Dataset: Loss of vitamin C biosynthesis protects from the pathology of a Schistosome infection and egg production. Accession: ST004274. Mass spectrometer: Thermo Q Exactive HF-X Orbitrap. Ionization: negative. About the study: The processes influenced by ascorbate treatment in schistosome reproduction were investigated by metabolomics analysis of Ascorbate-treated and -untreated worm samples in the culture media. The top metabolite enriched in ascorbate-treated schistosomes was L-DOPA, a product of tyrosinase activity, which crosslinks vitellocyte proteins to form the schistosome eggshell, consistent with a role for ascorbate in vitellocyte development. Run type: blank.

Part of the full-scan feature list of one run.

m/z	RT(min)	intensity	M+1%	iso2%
174.827	6.41	4.6e5	-	-
173.831	6.41	2.9e5	-	-
119.060	6.41	1.2e5	-	-
225.431	6.41	8.1e4	-	-
238.088	6.41	7.1e4	-	-
322.069	6.41	6.7e4	-	-
170.874	6.41	6.2e4	-	-
448.179	6.41	6.0e4	-	-
388.116	6.41	5.7e4	-	-
377.053	6.41	4.8e4	-	-
497.172	6.43	4.3e5	21	12
319.095	6.43	4.0e5	12	-
335.069	6.43	1.5e5	-	-
513.146	6.43	1.2e5	-	-
275.047	6.43	1.2e5	-	-
79.958	6.43	1.2e5	-	-
417.155	6.43	1.1e5	-	-
238.091	6.43	1.1e5	-	-
101.062	6.43	8.5e4	-	-
308.099	6.43	5.3e4	-	-
341.077	6.43	5.0e4	-	-
261.902	6.43	4.8e4	-	-
259.073	6.45	4.3e5	9	-
255.226	6.45	7.9e4	-	-
475.190	6.45	6.9e4	-	-
119.036	6.46	1.9e5	-	-
255.237	6.46	1.6e5	-	-
401.098	6.46	6.1e4	-	-
367.105	6.48	8.6e4	-	-
170.829	6.48	5.4e4	-	-
395.081	6.48	5.0e4	-	-
299.005	6.52	5.7e4	-	-
174.829	6.54	1.1e6	-	-
176.826	6.54	3.7e5	-	-
359.015	6.56	5.3e4	-	-
154.051	6.56	4.7e4	-	-
101.025	6.58	5.2e5	-	-
216.036	6.62	3.3e5	18	32
176.981	6.62	7.8e4	-	-
365.032	6.62	5.6e4	-	-
215.027	6.62	5.1e4	-	-
396.983	6.62	5.0e4	-	-
174.829	6.64	9.9e5	-	-
240.970	6.64	5.4e5	11	55
202.026	6.64	3.9e5	16	9
174.992	6.64	3.6e5	-	-
171.834	6.64	3.0e5	-	-
209.989	6.64	2.8e5	-	-
223.020	6.64	2.7e5	-	-
283.029	6.64	2.7e5	-	-
236.992	6.64	2.5e5	15	37
244.965	6.64	2.1e5	-	-
299.006	6.64	2.0e5	-	-
98.967	6.64	2.0e5	-	-
234.976	6.64	1.5e5	-	-
242.052	6.64	1.4e5	-	-
71.014	6.64	1.2e5	-	-
96.977	6.64	1.1e5	-	-
138.987	6.64	9.1e4	-	-
220.996	6.64	9.0e4	-	-
175.828	6.64	8.3e4	-	-
276.936	6.64	7.6e4	-	-
127.001	6.64	6.8e4	-	-
381.009	6.64	6.7e4	-	-
170.792	6.64	6.5e4	-	-
283.175	6.64	6.3e4	-	-
192.881	6.64	6.2e4	-	-
113.991	6.64	6.1e4	-	-
311.296	6.64	5.6e4	-	-
132.982	6.64	5.5e4	-	-
233.155	6.64	5.3e4	-	-
146.046	6.64	5.2e4	-	-
214.974	6.64	5.1e4	-	-
79.957	6.66	1.3e5	-	-
192.959	6.66	1.0e5	-	-
278.044	6.66	9.2e4	-	-
194.878	6.66	8.5e4	-	-
283.255	6.66	8.1e4	-	-
283.257	6.66	7.1e4	-	-
155.037	6.66	7.1e4	-	-
299.259	6.66	6.8e4	-	-
283.354	6.66	6.6e4	-	-
159.103	6.66	6.1e4	-	-
215.092	6.66	5.3e4	-	-
127.897	6.66	5.0e4	-	-
164.035	6.66	4.7e4	-	-
172.832	6.68	2.9e5	-	-
315.931	6.68	1.9e5	-	-
313.934	6.68	1.7e5	-	-
317.928	6.68	9.6e4	-	-
238.025	6.68	8.9e4	-	-
163.040	6.68	7.2e4	-	-
218.023	6.68	5.7e4	-	-
256.094	6.68	5.3e4	-	-
300.026	6.68	5.2e4	-	-
338.056	6.68	5.2e4	-	-
322.078	6.68	5.2e4	-	-
262.070	6.70	2.0e5	11	-
202.049	6.70	1.3e5	-	-
114.031	6.70	4.8e4	-	-
157.037	6.72	2.9e5	-	-
189.040	6.78	6.7e4	-	-
185.057	6.78	6.2e4	-	-
284.052	6.78	5.0e4	-	-
237.092	6.80	1.1e6	-	-
176.826	6.80	3.1e5	-	-
215.067	6.80	3.1e5	11	-
79.957	6.80	1.7e5	-	-
141.020	6.80	1.0e5	-	-
213.150	6.80	9.5e4	-	-
119.947	6.80	9.5e4	-	-
146.966	6.80	9.3e4	-	-
141.020	6.80	9.0e4	-	-
148.015	6.80	6.4e4	-	-
94.982	6.80	6.3e4	-	-
328.985	6.80	5.7e4	-	-
255.241	6.80	4.9e4	-	-
344.958	6.82	6.3e4	-	-
255.227	6.84	8.5e4	-	-
232.925	6.85	4.7e5	-	-
174.955	6.85	2.0e5	-	-
195.855	6.85	1.4e5	-	-
262.955	6.85	1.3e5	-	-
145.062	6.85	9.1e4	-	-
255.225	6.85	9.1e4	-	-
255.308	6.85	8.8e4	-	-
278.929	6.85	5.1e4	-	-
181.072	6.87	1.3e6	8	-
217.048	6.87	8.8e5	-	-
154.947	6.87	7.0e5	-	-
166.054	6.87	5.9e5	6	-
219.045	6.87	3.1e5	-	-
286.912	6.87	2.4e5	-	-
216.099	6.87	8.3e4	-	-
246.110	6.87	8.2e4	-	-
220.945	6.87	7.7e4	-	-
165.058	6.87	6.2e4	-	-
235.954	6.93	1.8e5	-	-
132.954	6.93	1.1e5	-	-
288.909	6.93	9.4e4	-	-
218.052	6.93	7.5e4	-	-
199.849	6.93	4.7e4	-	-
244.068	6.93	4.6e4	-	-
176.826	6.95	5.5e5	-	-
172.832	6.95	3.5e5	-	-
156.998	6.95	2.0e5	-	-
197.852	6.95	1.4e5	-	-
255.019	6.95	1.3e5	-	-
205.083	6.95	1.2e5	-	-
263.013	6.95	5.1e4	-	-
270.216	6.95	5.1e4	-	-
345.016	6.95	5.1e4	-	-
179.056	6.97	1.1e6	-	-
275.044	7.01	1.7e5	-	-
175.072	7.01	1.5e5	-	-
246.981	7.01	1.1e5	-	-
270.935	7.01	7.3e4	-	-
87.010	7.01	7.1e4	-	-
123.056	7.01	6.5e4	-	-
266.104	7.01	5.8e4	-	-
212.929	7.01	4.9e4	-	-
218.986	7.01	4.8e4	-	-
157.027	7.01	4.7e4	-	-
171.834	7.03	4.0e5	-	-
215.027	7.03	2.0e5	-	-
199.134	7.03	1.8e5	-	-
226.996	7.03	1.7e5	-	-
137.036	7.03	8.5e4	-	-
147.946	7.03	8.0e4	-	-
283.177	7.03	7.6e4	-	-
283.257	7.03	6.8e4	-	-
215.006	7.03	6.3e4	-	-
254.949	7.03	6.3e4	-	-
245.044	7.03	6.1e4	-	-
112.012	7.03	5.8e4	-	-
360.932	7.03	5.7e4	-	-
176.983	7.03	5.7e4	-	-
279.099	7.03	5.7e4	-	-
191.056	7.03	5.6e4	-	-
336.899	7.03	5.6e4	-	-
179.014	7.03	5.5e4	-	-
127.004	7.03	4.6e4	-	-
237.092	7.05	1.3e6	-	-
232.925	7.05	1.1e6	-	-
270.102	7.05	6.4e5	11	-
232.979	7.05	4.2e5	-	-
292.892	7.05	3.3e5	-	-
119.010	7.05	1.8e5	-	-
254.961	7.05	1.7e5	-	-
79.957	7.05	1.7e5	-	-
140.985	7.05	1.6e5	-	-
292.946	7.05	6.3e4	-	-
228.205	7.05	5.4e4	-	-
242.052	7.07	9.5e5	-	-
120.038	7.07	5.2e5	-	-
176.826	7.07	5.1e5	-	-
143.035	7.07	4.9e5	-	-
173.831	7.07	4.4e5	-	-
164.979	7.07	3.0e5	-	-
164.039	7.07	3.0e5	-	-
